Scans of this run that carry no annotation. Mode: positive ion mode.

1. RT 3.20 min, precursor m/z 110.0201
110.021 / 0.98
99.009 / 0.57
90.003 / 0.82
87.007 / 1.00

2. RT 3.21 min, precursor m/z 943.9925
943.988 / 1.00
926.896 / 0.10
833.028 / 0.09
770.838 / 0.07
609.579 / 0.13
590.299 / 0.25
514.163 / 0.19
485.867 / 0.12
455.841 / 0.13
359.179 / 0.20
281.125 / 0.18

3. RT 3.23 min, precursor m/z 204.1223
204.123 / 1.00
188.132 / 0.58
186.952 / 0.09
180.007 / 0.42
174.124 / 0.32
172.950 / 0.42
156.970 / 0.05
145.932 / 0.77
114.123 / 0.16
114.049 / 0.33

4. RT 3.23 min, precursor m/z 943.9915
943.994 / 1.00
928.580 / 0.19
916.840 / 0.03
851.754 / 0.07
843.680 / 0.16
595.855 / 0.06
438.850 / 0.06
437.066 / 0.10
383.143 / 0.10
196.096 / 0.13

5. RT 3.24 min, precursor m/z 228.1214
209.113 / 0.15
204.965 / 0.34
186.955 / 1.00
186.921 / 0.25
158.966 / 0.26
145.958 / 0.24
141.963 / 0.25
116.124 / 0.13
82.943 / 0.06

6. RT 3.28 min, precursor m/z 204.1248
204.124 / 1.00
186.117 / 0.13
175.016 / 0.36
163.001 / 0.39
156.106 / 0.23

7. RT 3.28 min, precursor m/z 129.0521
129.052 / 1.00
110.009 / 0.43
102.093 / 0.60

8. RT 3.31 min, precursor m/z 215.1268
215.128 / 1.00
181.086 / 0.22
168.995 / 0.19
157.011 / 0.18
131.927 / 0.26

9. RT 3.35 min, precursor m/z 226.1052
226.103 / 1.00
210.020 / 0.17
209.159 / 0.21
204.967 / 0.17
186.954 / 0.34
184.960 / 0.04
183.934 / 0.16
179.006 / 0.15
164.143 / 0.08
163.939 / 0.03
161.972 / 0.11
145.924 / 0.18

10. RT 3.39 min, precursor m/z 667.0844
642.279 / 0.12
624.273 / 0.05
624.087 / 0.07
623.065 / 0.04
622.028 / 1.00
610.231 / 0.05
600.071 / 0.08
570.836 / 0.10
558.007 / 0.05
540.014 / 0.08
483.013 / 0.09
466.780 / 0.07
460.314 / 0.05
457.981 / 0.09
456.743 / 0.06
455.983 / 0.06
412.899 / 0.05
411.985 / 0.04
331.942 / 0.08
329.980 / 0.08
290.932 / 0.09

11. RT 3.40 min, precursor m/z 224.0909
224.090 / 1.00
207.031 / 0.88
205.086 / 0.22
189.110 / 0.66
184.960 / 0.92
182.979 / 0.40
141.959 / 0.64
138.972 / 0.30
85.100 / 0.21

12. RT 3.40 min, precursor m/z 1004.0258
945.041 / 0.08
944.989 / 0.22
943.982 / 1.00
922.045 / 0.07
916.549 / 0.09
912.108 / 0.09
789.966 / 0.08
778.020 / 0.11
760.788 / 0.13
748.873 / 0.06
744.855 / 0.12
603.635 / 0.09
597.723 / 0.08
569.785 / 0.14
561.660 / 0.03
545.030 / 0.07
500.748 / 0.10
482.820 / 0.09
442.122 / 0.07
84.910 / 0.11

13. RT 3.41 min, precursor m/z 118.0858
118.151 / 0.11
118.125 / 0.12
118.088 / 1.00

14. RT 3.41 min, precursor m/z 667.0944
623.034 / 0.15
622.027 / 1.00
621.934 / 0.06
602.854 / 0.05
589.871 / 0.05
571.020 / 0.08
513.238 / 0.06
477.986 / 0.06
349.078 / 0.08
333.956 / 0.07
324.963 / 0.08
321.835 / 0.10
300.908 / 0.07
280.960 / 0.10
274.936 / 0.08
268.985 / 0.06

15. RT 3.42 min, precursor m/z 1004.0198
984.988 / 0.13
945.997 / 0.06
945.490 / 0.04
944.967 / 0.10
943.976 / 1.00
943.916 / 0.10
932.379 / 0.15
906.642 / 0.16
876.080 / 0.10
847.571 / 0.07
801.067 / 0.11
779.920 / 0.09
704.997 / 0.11
689.960 / 0.07
658.815 / 0.11
636.898 / 0.10
629.961 / 0.09
505.694 / 0.08
452.745 / 0.13
301.140 / 0.18
122.062 / 0.28
82.025 / 0.12

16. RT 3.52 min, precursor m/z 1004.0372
970.994 / 0.04
952.990 / 0.12
945.980 / 0.09
944.997 / 0.27
944.217 / 0.10
943.990 / 1.00
943.140 / 0.06
941.640 / 0.05
923.014 / 0.15
921.991 / 0.18
878.927 / 0.06
873.267 / 0.14
872.016 / 0.11
825.856 / 0.14
772.708 / 0.09
772.662 / 0.03
757.524 / 0.10
744.743 / 0.16
677.978 / 0.10
655.629 / 0.12
626.134 / 0.11
577.973 / 0.10
426.995 / 0.16
416.972 / 0.19
399.965 / 0.12
322.804 / 0.17
313.127 / 0.16
208.101 / 0.22

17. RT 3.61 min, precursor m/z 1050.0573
981.348 / 0.04
979.747 / 0.06
943.999 / 0.08
920.798 / 0.06
917.044 / 0.09
913.456 / 0.07
899.964 / 0.04
869.766 / 0.11
858.844 / 0.09
828.607 / 0.06
819.964 / 0.05
797.654 / 0.04
775.536 / 0.10
767.711 / 0.10
762.469 / 0.10
696.583 / 0.06
684.856 / 0.08
655.591 / 0.03
611.065 / 0.05
607.637 / 0.05
589.568 / 0.08
561.207 / 0.06
529.981 / 0.07
495.843 / 0.07
356.803 / 0.13
351.180 / 0.10
130.072 / 0.09
129.052 / 1.00

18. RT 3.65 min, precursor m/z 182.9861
182.985 / 0.08
179.995 / 0.07
167.164 / 0.05
160.975 / 0.20
159.968 / 0.32
159.947 / 0.13
155.863 / 0.10
142.968 / 0.10
141.959 / 1.00
98.970 / 0.09
97.970 / 0.49

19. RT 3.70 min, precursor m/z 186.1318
186.132 / 1.00
181.959 / 0.11
181.125 / 0.10
171.002 / 0.10
165.967 / 0.15
165.039 / 0.03
164.115 / 0.25
163.947 / 0.20
163.117 / 0.46
161.972 / 0.13
145.931 / 0.41
145.108 / 0.42
143.957 / 0.19
127.097 / 0.23
118.944 / 0.10

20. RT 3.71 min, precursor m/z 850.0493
850.048 / 0.33
828.003 / 0.07
810.012 / 0.07
808.996 / 0.21
808.002 / 1.00
784.400 / 0.07
752.758 / 0.06
743.681 / 0.06
675.970 / 0.20
649.777 / 0.09
640.182 / 0.05
576.680 / 0.07
567.154 / 0.08
545.959 / 0.06
543.982 / 0.11
523.947 / 0.07
503.951 / 0.10
436.946 / 0.05
428.743 / 0.07
395.103 / 0.06
326.141 / 0.06
322.898 / 0.06
299.933 / 0.09
228.915 / 0.07
228.117 / 0.08
175.002 / 0.10
132.987 / 0.10
110.904 / 0.06

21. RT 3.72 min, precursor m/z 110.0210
87.004 / 1.00
81.938 / 0.70
77.999 / 0.71

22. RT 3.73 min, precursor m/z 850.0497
850.047 / 0.31
809.021 / 0.29
808.131 / 0.07
807.995 / 1.00
759.175 / 0.06
750.856 / 0.08
694.005 / 0.09
688.696 / 0.09
677.944 / 0.07
675.982 / 0.31
561.743 / 0.09
543.952 / 0.07
500.985 / 0.08
487.858 / 0.07
431.947 / 0.06
423.159 / 0.07
372.992 / 0.12
359.955 / 0.06
357.971 / 0.07
299.922 / 0.11
250.007 / 0.09
245.939 / 0.07
243.942 / 0.10
236.955 / 0.10
208.918 / 0.06
194.982 / 0.08
185.078 / 0.09
157.037 / 0.08

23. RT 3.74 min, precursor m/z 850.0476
850.046 / 0.80
829.401 / 0.07
823.931 / 0.06
809.987 / 0.05
808.993 / 0.23
808.192 / 0.05
807.998 / 1.00
795.149 / 0.06
792.049 / 0.06
728.928 / 0.06
688.707 / 0.05
687.373 / 0.07
675.981 / 0.14
648.095 / 0.06
563.967 / 0.06
441.990 / 0.06
436.951 / 0.07
431.940 / 0.08
391.927 / 0.05
389.930 / 0.06
359.940 / 0.05
324.747 / 0.05
255.982 / 0.05
228.905 / 0.05
228.121 / 0.07
213.139 / 0.06
185.940 / 0.08
163.013 / 0.06

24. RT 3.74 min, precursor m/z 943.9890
943.993 / 1.00
899.173 / 0.07
857.592 / 0.10
847.657 / 0.06
830.032 / 0.14
822.755 / 0.06
773.807 / 0.15
772.470 / 0.07
753.395 / 0.09
698.264 / 0.18
663.949 / 0.18
660.917 / 0.14
612.177 / 0.07
589.749 / 0.05
569.063 / 0.10
529.781 / 0.15
490.071 / 0.16
372.957 / 0.13
363.983 / 0.07
307.785 / 0.14
196.091 / 0.09
157.048 / 0.18

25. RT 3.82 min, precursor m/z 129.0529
118.941 / 0.58
114.953 / 1.00
102.013 / 0.96
83.050 / 0.87

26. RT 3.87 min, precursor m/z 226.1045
204.058 / 0.44
198.116 / 0.73
145.958 / 0.96
143.932 / 0.16
142.976 / 0.73
85.102 / 1.00
82.946 / 0.75

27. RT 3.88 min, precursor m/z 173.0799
173.078 / 1.00
156.971 / 0.16
156.105 / 0.26
149.939 / 0.13
133.956 / 0.06
132.890 / 0.08
131.931 / 0.60
126.967 / 0.13
124.078 / 0.16
100.042 / 0.12

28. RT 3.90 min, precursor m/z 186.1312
186.132 / 0.65
181.953 / 0.09
164.114 / 0.11
163.115 / 1.00
151.110 / 0.10
146.108 / 0.19
145.929 / 0.26
145.105 / 0.58
145.048 / 0.06
138.065 / 0.15
130.107 / 0.19
127.095 / 0.18
107.054 / 0.14

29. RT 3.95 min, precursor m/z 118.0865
118.086 / 1.00
94.023 / 0.13

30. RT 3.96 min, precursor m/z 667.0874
624.048 / 0.10
623.043 / 0.09
622.994 / 0.08
622.030 / 1.00
620.607 / 0.03
594.751 / 0.06
558.018 / 0.04
552.327 / 0.08
540.034 / 0.05
539.994 / 0.08
517.848 / 0.06
482.994 / 0.10
477.995 / 0.07
439.087 / 0.09
430.727 / 0.06
430.161 / 0.15
429.896 / 0.08
413.987 / 0.16
383.215 / 0.06
345.975 / 0.07
301.954 / 0.09
279.767 / 0.07
269.995 / 0.16
240.946 / 0.04
199.175 / 0.05
165.943 / 0.07

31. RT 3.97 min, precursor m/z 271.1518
271.149 / 1.00
238.156 / 0.12
229.214 / 0.29
228.189 / 0.21
227.028 / 0.17
212.997 / 0.28
188.115 / 0.19
171.117 / 0.23
137.130 / 0.20

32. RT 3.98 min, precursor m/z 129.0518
129.053 / 1.00
112.076 / 0.16
77.999 / 0.10

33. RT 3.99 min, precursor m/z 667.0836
627.396 / 0.12
623.024 / 0.08
622.024 / 1.00
585.796 / 0.09
573.856 / 0.04
542.856 / 0.09
540.003 / 0.07
483.836 / 0.08
455.995 / 0.09
415.208 / 0.07
376.178 / 0.09
374.939 / 0.09
358.842 / 0.10
346.926 / 0.10
344.996 / 0.12
331.968 / 0.08
324.846 / 0.17
322.210 / 0.11
310.023 / 0.11
309.956 / 0.08
296.004 / 0.09
291.933 / 0.04
283.261 / 0.13
224.086 / 0.11
203.980 / 0.16

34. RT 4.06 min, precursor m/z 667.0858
665.216 / 0.11
623.032 / 0.32
622.027 / 1.00
621.951 / 0.21
601.860 / 0.11
578.454 / 0.10
571.713 / 0.06
559.029 / 0.08
557.992 / 0.24
540.007 / 0.41
504.882 / 0.04
494.006 / 0.20
448.036 / 0.19
430.934 / 0.10
423.970 / 0.16
382.242 / 0.12
376.031 / 0.11
364.025 / 0.08
349.979 / 0.25
339.280 / 0.09
331.955 / 0.36
311.951 / 0.12
296.940 / 0.18
266.169 / 0.05
248.975 / 0.05
235.928 / 0.11
224.092 / 0.11
204.008 / 0.11

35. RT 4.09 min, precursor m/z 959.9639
959.971 / 1.00
957.990 / 0.33
942.711 / 0.10
858.849 / 0.18
857.869 / 0.14
841.710 / 0.14
827.820 / 0.18
826.325 / 0.10
818.083 / 0.16
813.862 / 0.15
781.722 / 0.19
738.656 / 0.21
710.910 / 0.33
708.680 / 0.07
664.698 / 0.29
621.969 / 0.17
604.591 / 0.24
581.949 / 0.22
523.761 / 0.15
496.759 / 0.32
467.921 / 0.22
458.972 / 0.20
326.766 / 0.14
322.805 / 0.25
286.909 / 0.09

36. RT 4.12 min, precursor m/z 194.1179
194.117 / 1.00
176.843 / 0.06
167.019 / 0.16
154.990 / 0.23
153.051 / 0.21
149.966 / 0.05
135.051 / 0.21
134.903 / 0.14
134.884 / 0.11
101.954 / 0.14

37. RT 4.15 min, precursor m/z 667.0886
626.213 / 0.06
624.053 / 0.12
624.019 / 0.06
623.041 / 0.27
622.028 / 1.00
606.756 / 0.13
581.982 / 0.06
548.964 / 0.10
540.997 / 0.14
540.002 / 0.06
532.832 / 0.10
509.765 / 0.11
473.719 / 0.15
440.995 / 0.11
420.795 / 0.10
406.148 / 0.06
365.423 / 0.06
361.897 / 0.21
354.943 / 0.18
351.954 / 0.11
332.934 / 0.19
311.948 / 0.17
310.927 / 0.10
289.912 / 0.12
270.920 / 0.08
228.912 / 0.22
199.982 / 0.22
139.926 / 0.19

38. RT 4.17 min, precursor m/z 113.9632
114.090 / 1.00
114.054 / 0.19
113.966 / 0.20
113.106 / 0.29

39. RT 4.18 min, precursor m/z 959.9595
959.964 / 1.00
957.992 / 0.27
957.876 / 0.29
896.517 / 0.12
891.741 / 0.16
886.886 / 0.12
858.400 / 0.06
846.868 / 0.12
838.806 / 0.05
829.389 / 0.18
791.745 / 0.05
786.487 / 0.12
729.503 / 0.11
722.849 / 0.22
702.083 / 0.19
680.008 / 0.14
671.720 / 0.15
567.186 / 0.06
514.723 / 0.14
478.917 / 0.17
452.201 / 0.22
332.921 / 0.19
258.903 / 0.30
254.830 / 0.17
254.160 / 0.22
252.796 / 0.14
226.110 / 0.21
191.070 / 0.33

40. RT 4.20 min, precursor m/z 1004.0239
994.033 / 0.21
957.965 / 0.12
945.985 / 0.13
945.004 / 0.21
944.130 / 0.17
944.055 / 0.23
943.995 / 1.00
943.876 / 0.17
878.146 / 0.08
867.501 / 0.14
838.780 / 0.23
829.562 / 0.16
796.517 / 0.11
741.028 / 0.17
704.929 / 0.10
651.287 / 0.13
557.890 / 0.13
460.747 / 0.11
457.983 / 0.08
432.203 / 0.22
418.661 / 0.25
386.819 / 0.16
333.750 / 0.28
318.289 / 0.07
198.104 / 0.24
196.087 / 0.17
177.104 / 0.24
129.057 / 0.27

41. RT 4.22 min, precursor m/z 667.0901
626.371 / 0.11
623.032 / 0.37
622.080 / 0.14
622.031 / 1.00
539.996 / 0.09
510.837 / 0.08
475.993 / 0.25
473.987 / 0.08
393.958 / 0.11
388.861 / 0.10
382.971 / 0.13
312.900 / 0.11
291.948 / 0.16
179.044 / 0.16

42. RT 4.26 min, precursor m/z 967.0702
924.024 / 0.03
923.012 / 0.26
922.010 / 1.00
921.422 / 0.03
791.012 / 0.03
789.983 / 0.14
678.009 / 0.03
677.966 / 0.11
574.013 / 0.05
433.956 / 0.03
341.936 / 0.03
319.950 / 0.03

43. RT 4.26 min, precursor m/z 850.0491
850.043 / 0.31
809.010 / 0.24
808.967 / 0.07
808.004 / 1.00
789.984 / 0.04
758.420 / 0.06
705.818 / 0.04
676.039 / 0.05
675.980 / 0.12
675.813 / 0.04
583.968 / 0.07
563.991 / 0.08
543.953 / 0.04
543.012 / 0.09
502.020 / 0.08
476.368 / 0.07
454.951 / 0.05
452.988 / 0.10
349.986 / 0.09
339.939 / 0.06
319.932 / 0.05
299.933 / 0.06
259.130 / 0.08
258.820 / 0.03
227.917 / 0.06
226.995 / 0.06
226.111 / 0.07

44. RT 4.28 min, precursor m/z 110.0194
110.020 / 1.00
87.005 / 0.10
82.993 / 0.04

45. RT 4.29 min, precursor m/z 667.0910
664.095 / 0.11
647.512 / 0.14
630.288 / 0.12
623.988 / 0.10
623.043 / 0.09
622.029 / 1.00
604.682 / 0.11
582.000 / 0.13
575.816 / 0.10
569.739 / 0.13
552.206 / 0.10
540.003 / 0.08
492.678 / 0.12
475.986 / 0.19
469.323 / 0.11
465.160 / 0.09
452.045 / 0.13
412.814 / 0.10
397.719 / 0.09
393.966 / 0.13
375.972 / 0.20
370.000 / 0.11
349.962 / 0.10
334.847 / 0.14
331.950 / 0.10
310.764 / 0.10
294.916 / 0.09
290.927 / 0.13

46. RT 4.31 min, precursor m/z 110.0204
110.021 / 1.00
89.007 / 0.55
87.002 / 0.41
77.996 / 0.54

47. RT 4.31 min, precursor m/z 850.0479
850.046 / 0.35
809.024 / 0.23
808.115 / 0.07
807.994 / 1.00
775.037 / 0.08
675.977 / 0.19
656.002 / 0.06
655.971 / 0.09
633.077 / 0.06
627.787 / 0.06
563.966 / 0.24
543.987 / 0.11
533.892 / 0.08
523.971 / 0.15
498.864 / 0.07
431.956 / 0.10
411.949 / 0.11
377.065 / 0.08
355.056 / 0.06
324.935 / 0.10
288.007 / 0.08
279.918 / 0.08
276.981 / 0.13
248.913 / 0.10
247.933 / 0.10
227.921 / 0.09
226.107 / 0.09
167.938 / 0.07

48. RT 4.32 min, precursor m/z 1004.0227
984.844 / 0.07
948.804 / 0.16
945.094 / 0.11
944.998 / 0.32
944.159 / 0.05
944.071 / 0.11
943.996 / 1.00
943.857 / 0.10
943.404 / 0.09
911.024 / 0.09
871.090 / 0.11
867.031 / 0.06
848.577 / 0.07
786.762 / 0.11
731.443 / 0.10
726.489 / 0.14
723.452 / 0.09
719.929 / 0.10
666.997 / 0.12
515.372 / 0.16
489.193 / 0.10
286.691 / 0.13
180.063 / 0.12
153.064 / 0.13
140.066 / 0.09

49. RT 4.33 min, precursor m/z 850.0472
850.053 / 0.38
809.978 / 0.08
807.999 / 1.00
807.930 / 0.06
805.945 / 0.10
727.502 / 0.07
711.220 / 0.08
695.986 / 0.08
690.859 / 0.06
678.015 / 0.08
676.978 / 0.07
675.973 / 0.29
655.963 / 0.08
638.191 / 0.11
582.650 / 0.08
543.966 / 0.10
528.819 / 0.09
472.659 / 0.07
471.950 / 0.06
451.938 / 0.08
339.936 / 0.08
328.986 / 0.09
326.707 / 0.07
319.933 / 0.11
247.009 / 0.09
236.956 / 0.08
196.087 / 0.08
154.999 / 0.08

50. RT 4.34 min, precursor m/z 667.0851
634.673 / 0.05
633.779 / 0.07
626.741 / 0.05
626.135 / 0.11
625.976 / 0.07
624.921 / 0.04
624.033 / 0.09
623.325 / 0.04
623.040 / 0.08
622.029 / 1.00
589.972 / 0.05
589.027 / 0.09
573.754 / 0.11
563.555 / 0.11
551.805 / 0.06
538.718 / 0.03
493.920 / 0.06
489.700 / 0.06
451.871 / 0.09
404.832 / 0.07
393.962 / 0.06
365.983 / 0.10
351.007 / 0.11
286.112 / 0.07
189.086 / 0.10
177.161 / 0.06

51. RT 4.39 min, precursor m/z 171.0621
171.063 / 1.00
131.929 / 0.37
113.959 / 0.03
112.040 / 0.18

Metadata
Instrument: maXis
Run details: run type: blank
Data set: skin swabs
Tags: skin swabs, lesions
